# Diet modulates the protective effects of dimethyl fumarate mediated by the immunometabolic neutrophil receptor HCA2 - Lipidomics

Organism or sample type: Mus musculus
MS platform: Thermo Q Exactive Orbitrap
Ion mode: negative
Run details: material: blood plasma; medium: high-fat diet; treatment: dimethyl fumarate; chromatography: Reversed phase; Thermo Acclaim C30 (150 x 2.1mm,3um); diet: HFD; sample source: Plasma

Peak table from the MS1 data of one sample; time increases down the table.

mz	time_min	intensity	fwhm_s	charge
1216.739	18.25	4.0e4	15	1
1038.794	18.30	1.3e5	17	1
696.655	18.33	4.5e5	10	1
650.649	18.33	2.7e5	10	1
686.627	18.33	1.5e5	10	1
713.646	18.33	1.4e5	10	1
885.735	18.33	5.2e4	10	-
666.645	18.33	5.0e4	9	1
858.718	18.33	4.3e4	8	-
868.745	18.35	2.0e5	10	1
740.682	18.35	1.3e5	13	1
886.740	18.35	4.8e4	8	-
1061.786	18.35	4.2e4	9	1
730.653	18.39	5.1e4	11	1
766.698	18.39	4.1e4	16	-
794.626	18.44	7.0e5	13	1
694.675	18.44	1.3e5	13	1
1151.821	18.44	1.0e5	15	1
985.800	18.44	4.7e4	16	-
862.615	18.44	4.0e4	13	1
1011.818	18.47	1.3e5	18	1
1124.754	18.47	1.0e5	11	1
938.764	18.47	8.1e4	11	1
1260.727	18.47	7.6e4	11	1
1464.690	18.47	3.6e4	11	1
708.655	18.50	4.1e5	11	1
662.650	18.50	2.3e5	11	1
1056.767	18.50	2.0e5	11	1
698.627	18.50	1.5e5	11	1
725.646	18.50	1.4e5	11	1
1192.741	18.50	9.0e4	11	1
724.686	18.50	6.4e4	11	1
1328.715	18.50	5.7e4	11	1
1037.784	18.50	5.1e4	13	-
1396.702	18.50	5.0e4	11	1
844.746	18.54	6.1e4	10	1
964.781	18.66	1.3e5	20	1
743.604	18.66	6.4e4	9	1
991.797	18.68	8.8e4	28	-
1014.795	18.75	2.7e5	44	1
868.747	18.75	4.8e4	8	1
1082.782	18.78	6.1e4	12	1
814.676	18.80	5.3e4	14	1
680.662	18.82	1.1e5	11	1
754.699	18.89	4.7e4	14	1
972.811	18.89	4.3e4	8	1
708.693	18.89	4.0e4	14	1
738.703	18.91	1.1e5	12	1
666.372	18.91	5.7e4	16	-
512.803	18.91	5.2e4	22	-
784.710	18.91	5.1e4	12	1
498.787	18.91	4.9e4	20	-
352.856	18.91	4.0e4	18	-
668.369	18.91	4.0e4	12	-
1136.930	18.91	3.7e4	33	1
722.672	19.00	8.4e4	12	1
676.666	19.00	4.4e4	12	1
1017.815	19.03	2.1e5	28	-
1040.811	19.03	1.5e5	15	1
731.604	19.03	5.6e4	9	1
1220.772	19.03	3.8e4	31	-
902.727	19.03	3.6e4	31	1
1108.797	19.03	3.6e4	15	1
676.400	19.16	2.7e5	8	1
686.429	19.16	2.0e5	8	1
648.368	19.16	1.9e5	8	1
704.431	19.16	1.6e5	8	1
658.398	19.16	1.5e5	8	1
714.460	19.16	1.2e5	8	1
732.463	19.16	9.1e4	8	1
742.492	19.16	6.7e4	8	1
638.339	19.16	5.8e4	15	1
760.495	19.16	4.7e4	25	1
700.482	19.16	4.7e4	40	1
1176.886	19.16	4.3e4	17	1
700.445	19.16	4.3e4	32	1
672.415	19.16	4.1e4	25	1
694.403	19.16	4.1e4	25	1
1108.897	19.16	3.7e4	27	-
690.451	19.16	3.7e4	17	1
770.524	19.16	3.6e4	25	1
820.746	19.20	5.6e4	10	1
846.761	19.20	4.9e4	12	1
918.722	19.20	4.4e4	26	1
896.777	19.20	3.8e4	9	-
1018.822	19.23	1.6e5	27	-
1152.786	19.23	4.6e4	30	1
1146.818	19.23	4.5e4	77	-
852.819	19.23	4.1e4	81	-
904.882	19.23	3.7e4	52	-
1016.811	19.27	3.2e5	28	-
1447.968	19.27	9.1e4	18	1
966.791	19.27	8.9e4	13	1
1084.799	19.27	7.6e4	28	1
352.855	19.27	5.1e4	18	-
768.712	19.31	1.2e5	11	1
722.706	19.31	1.1e5	11	1
794.728	19.31	4.8e4	7	1
758.684	19.31	4.3e4	9	-
1013.828	19.35	7.1e4	22	1
1040.855	19.35	3.8e4	24	1
999.723	19.41	1.8e5	11	1
992.809	19.41	9.5e4	15	1
548.942	19.41	6.9e4	65	-
582.882	19.41	4.1e4	57	-
1091.881	19.41	4.1e4	25	-
452.923	19.46	3.7e5	84	1
384.936	19.46	1.8e5	63	-
1042.826	19.46	1.1e5	39	1
1019.828	19.46	8.5e4	27	1
988.728	19.46	6.4e4	13	1
522.916	19.46	3.6e4	74	-
1117.892	19.49	5.7e4	26	1
806.878	19.53	2.6e5	71	1
942.854	19.53	1.6e5	69	-
850.822	19.53	1.0e5	81	1
864.837	19.53	7.7e4	69	-
741.867	19.53	6.4e4	150	-
1000.812	19.53	5.4e4	81	-
902.839	19.53	4.7e4	46	-
836.890	19.53	4.3e4	60	-
848.867	19.53	4.1e4	73	-
905.067	19.53	3.7e4	152	-
916.854	19.53	3.6e4	46	-
860.851	19.57	3.0e5	73	1
928.839	19.57	2.2e5	69	-
874.866	19.57	1.9e5	71	-
996.826	19.57	1.7e5	67	1
1010.842	19.57	1.2e5	67	1
676.397	19.57	1.1e5	32	1
1064.814	19.57	1.0e5	76	-
918.810	19.57	9.1e4	73	-
1078.830	19.57	7.1e4	71	-
986.797	19.57	6.9e4	73	-
932.826	19.57	6.6e4	79	1
1132.801	19.57	6.5e4	67	-
888.883	19.57	5.8e4	69	-
834.850	19.57	5.6e4	46	-
956.870	19.57	5.4e4	67	-
1054.783	19.57	5.1e4	67	-
687.429	19.57	4.9e4	43	-
809.854	19.57	4.8e4	135	-
890.834	19.57	4.1e4	19	-
877.841	19.57	3.9e4	72	1
994.822	19.60	4.5e4	16	1
580.867	19.64	9.0e4	65	-
820.894	19.64	6.0e4	81	-
646.941	19.64	4.3e4	74	-
1044.839	19.68	1.1e5	37	1
604.872	19.68	4.5e4	76	-
714.929	19.68	4.1e4	69	-
970.827	19.68	4.0e4	61	-
724.875	19.72	6.1e5	71	-
602.914	19.72	5.1e5	65	1
792.863	19.72	4.4e5	73	1
670.903	19.72	4.1e5	68	1
605.890	19.72	1.1e5	76	1
660.874	19.72	1.0e5	73	-
616.930	19.72	9.8e4	63	1
728.862	19.72	9.5e4	71	-
632.926	19.72	9.2e4	71	1
684.918	19.72	8.4e4	75	-
796.848	19.72	8.3e4	46	-
1449.980	19.72	7.5e4	18	1
700.914	19.72	7.4e4	73	-
752.906	19.72	7.4e4	71	1
512.879	19.72	6.9e4	63	-
769.090	19.72	6.5e4	79	-
562.899	19.72	6.4e4	60	-
837.078	19.72	5.4e4	76	1
590.903	19.72	5.3e4	65	-
712.891	19.72	4.9e4	71	-
644.903	19.72	4.7e4	54	-
780.878	19.72	4.6e4	71	-
694.864	19.72	4.4e4	69	-
766.730	19.72	4.4e4	11	-
762.852	19.72	4.3e4	67	-
782.726	19.72	4.3e4	11	-
672.860	19.72	4.0e4	69	-
626.876	19.72	4.0e4	61	-
758.872	19.72	3.9e4	57	-
830.841	19.72	3.8e4	76	-
1014.743	19.72	3.7e4	10	1
736.720	19.72	3.7e4	11	-
534.927	19.76	3.9e5	63	1
738.891	19.76	3.2e5	71	1
646.858	19.76	2.4e5	70	1
510.882	19.76	2.1e5	65	-
714.846	19.76	1.9e5	73	1
316.948	19.76	1.8e5	63	-
782.835	19.76	1.4e5	140	-
537.902	19.76	1.0e5	77	-
630.887	19.76	1.0e5	71	-
698.875	19.76	9.1e4	73	-
673.879	19.76	8.4e4	148	-
766.863	19.76	7.1e4	73	-
496.950	19.76	6.1e4	65	-
784.832	19.76	5.3e4	73	-
619.905	19.76	4.4e4	73	-
568.841	19.76	4.4e4	52	-
551.917	19.76	4.3e4	68	-
469.913	19.76	4.2e4	65	-
398.951	19.76	4.2e4	63	-
782.916	19.76	3.8e4	73	-
687.893	19.76	3.7e4	73	-
578.870	19.81	2.8e5	62	1
442.894	19.81	5.9e4	63	-
636.830	19.81	4.5e4	54	-
565.558	19.81	3.7e4	110	1
592.886	19.86	1.0e5	76	-
564.937	19.86	9.2e4	74	1
701.102	19.86	7.6e4	65	1
725.879	19.86	7.5e4	71	1
1070.851	19.86	4.5e4	19	1
589.902	19.91	1.3e5	63	-
924.802	19.91	3.8e4	17	-
466.939	19.95	1.6e5	87	1
1092.904	19.95	1.1e5	16	-
976.837	19.95	1.0e5	11	1
1066.889	20.04	1.0e5	11	1
796.742	20.04	7.2e4	11	1
1046.853	20.04	6.2e4	25	1
750.735	20.04	5.1e4	11	1
752.714	20.04	4.2e4	11	-
950.817	20.04	4.0e4	14	1
1119.907	20.13	2.6e5	24	1
1425.980	20.13	8.1e4	22	1
1187.894	20.13	7.5e4	22	1
1161.881	20.13	5.0e4	30	1
1399.964	20.13	4.8e4	19	1
1255.880	20.13	4.6e4	19	1
1451.995	20.17	1.0e5	33	1
1093.893	20.22	1.7e5	30	1
1002.852	20.22	6.0e4	14	1
1080.904	20.26	4.6e4	11	-
1390.051	20.35	1.1e5	19	1
978.851	20.40	4.9e5	19	1
593.589	20.40	4.2e4	80	-
968.821	20.40	3.7e4	19	-
952.836	20.45	4.4e5	11	1
1401.979	20.45	4.8e4	16	1
1094.921	20.49	1.5e5	8	-
1107.907	20.49	5.5e4	27	1
942.805	20.49	4.7e4	11	-
970.825	20.49	4.7e4	19	-
969.826	20.49	4.7e4	16	-
944.817	20.49	4.5e4	16	1
1162.908	20.49	4.4e4	11	-
1475.991	20.49	4.1e4	46	1
393.172	20.49	3.9e4	113	-
656.886	20.54	6.3e5	19	1
724.873	20.54	4.3e5	19	1
670.902	20.54	3.2e5	19	1
928.836	20.54	3.1e5	13	1
578.869	20.54	2.9e5	19	-
792.861	20.54	2.8e5	16	1
738.889	20.54	2.2e5	19	-
646.857	20.54	2.0e5	19	-
714.845	20.54	1.7e5	19	-
806.877	20.54	1.6e5	16	-
378.153	20.54	1.4e5	72	1
874.864	20.54	1.2e5	19	-
1427.995	20.54	1.2e5	19	1
339.200	20.54	1.1e5	445	1
1454.009	20.54	1.1e5	22	1
782.832	20.54	1.0e5	19	-
497.139	20.54	1.0e5	113	1
605.889	20.54	9.6e4	19	-
537.901	20.54	8.7e4	19	-
580.866	20.54	8.7e4	19	-
728.860	20.54	8.3e4	16	-
630.886	20.54	7.9e4	16	-
524.897	20.54	7.9e4	19	-
918.808	20.54	7.8e4	16	1
660.873	20.54	7.1e4	19	-
648.854	20.54	6.8e4	19	-
632.925	20.54	6.7e4	19	-
796.848	20.54	6.6e4	16	-
769.089	20.54	6.2e4	19	-
673.876	20.54	6.2e4	16	1
698.874	20.54	6.2e4	19	-
752.904	20.54	5.6e4	19	-
766.861	20.54	5.5e4	16	-
716.842	20.54	5.2e4	19	-
590.903	20.54	5.0e4	19	-
864.836	20.54	5.0e4	19	-
820.893	20.54	4.8e4	16	-
837.076	20.54	4.8e4	19	-
888.881	20.54	4.7e4	16	-
741.864	20.54	4.6e4	16	-
351.135	20.54	4.2e4	97	-
784.830	20.54	4.2e4	13	-
1449.976	20.54	4.1e4	19	1
568.840	20.54	3.9e4	19	-
998.878	20.58	6.8e4	11	-
1325.882	20.58	6.4e4	16	1
1461.858	20.58	5.1e4	16	1
824.773	20.58	4.7e4	11	-
1121.922	20.62	4.8e5	27	1
1189.909	20.62	1.4e5	24	1
1257.895	20.62	8.7e4	19	1
1393.870	20.62	6.0e4	19	1
1231.879	20.62	5.7e4	25	1
1147.936	20.62	4.8e4	25	1
1299.866	20.62	4.3e4	19	1
1367.854	20.62	4.0e4	16	1
1095.906	20.67	3.9e5	25	1
966.850	20.67	2.8e5	11	1
311.169	20.67	1.1e5	346	1
1163.894	20.67	1.1e5	22	1
429.151	20.67	1.0e5	113	-
1069.889	20.67	5.4e4	19	1
974.877	20.67	3.8e4	28	1
361.163	20.72	7.3e5	95	1
293.176	20.72	1.6e5	140	1
1053.886	20.76	2.1e5	19	-
1004.866	20.76	8.1e4	11	1
943.854	20.76	5.3e4	20	-
1430.006	20.81	6.5e4	33	1
904.835	20.85	1.1e5	17	1
961.788	20.85	7.0e4	11	1
621.620	20.85	4.7e4	72	-
1480.021	20.85	4.4e4	44	1
520.910	20.90	8.4e5	17	1
656.886	20.90	7.2e5	11	1
724.874	20.90	5.4e5	11	1
602.914	20.90	4.4e5	14	1
670.902	20.90	3.2e5	11	1
738.889	20.90	2.9e5	11	1
578.870	20.90	2.8e5	11	-
646.857	20.90	2.5e5	11	-
510.882	20.90	2.1e5	11	-
714.845	20.90	1.9e5	11	-
930.851	20.90	1.8e5	20	1
942.851	20.90	1.7e5	36	-
384.935	20.90	1.4e5	17	-
782.832	20.90	1.2e5	11	-
565.126	20.90	1.1e5	111	-
970.836	20.90	1.1e5	11	1
1456.025	20.90	1.0e5	22	1
996.823	20.90	1.0e5	11	-
537.901	20.90	9.9e4	11	-
660.873	20.90	9.7e4	11	-
605.889	20.90	9.5e4	11	-
728.860	20.90	9.5e4	11	-
592.885	20.90	9.3e4	11	-
580.867	20.90	9.3e4	11	-
633.114	20.90	8.9e4	17	-
701.101	20.90	8.9e4	11	-
616.930	20.90	8.9e4	14	-
630.887	20.90	8.8e4	14	-
918.807	20.90	8.4e4	14	-
698.874	20.90	8.2e4	11	-
684.917	20.90	8.2e4	14	-
632.925	20.90	7.9e4	14	-
796.848	20.90	7.9e4	14	-
1064.812	20.90	7.8e4	14	-
769.089	20.90	7.6e4	14	-
564.937	20.90	7.3e4	14	-
673.877	20.90	7.1e4	11	-
752.905	20.90	6.8e4	11	-
700.912	20.90	6.4e4	11	-
512.878	20.90	6.4e4	11	-
524.897	20.90	6.2e4	14	-
548.942	20.90	6.1e4	17	-
741.865	20.90	6.0e4	11	-
837.077	20.90	5.8e4	14	-
998.864	20.90	5.7e4	9	-
986.795	20.90	5.6e4	14	-
716.842	20.90	5.5e4	11	-
442.894	20.90	5.2e4	14	-
496.949	20.90	5.0e4	17	-
562.899	20.90	4.8e4	14	-
888.881	20.90	4.8e4	14	-
712.890	20.90	4.5e4	11	-
784.830	20.90	4.5e4	11	-
1000.811	20.90	4.4e4	17	-
809.852	20.90	4.3e4	17	-
636.829	20.90	4.3e4	11	-
568.841	20.90	4.2e4	11	-
469.913	20.90	4.1e4	11	-
662.870	20.90	3.6e4	11	-
956.867	20.94	4.7e5	14	1
792.861	20.94	4.1e5	11	1
860.849	20.94	2.5e5	11	-
806.877	20.94	2.3e5	11	-
874.865	20.94	1.7e5	14	-
850.820	20.94	1.1e5	11	-
1010.839	20.94	9.0e4	14	-
946.836	20.94	9.0e4	12	1
648.855	20.94	8.9e4	14	-
766.861	20.94	7.4e4	14	-
864.836	20.94	7.3e4	14	-
1078.827	20.94	6.4e4	14	-
820.893	20.94	6.0e4	14	-
932.820	20.94	5.5e4	14	-
834.850	20.94	5.3e4	11	-
768.900	20.94	5.2e4	20	-
704.817	20.94	4.9e4	17	-
905.065	20.94	4.8e4	9	-
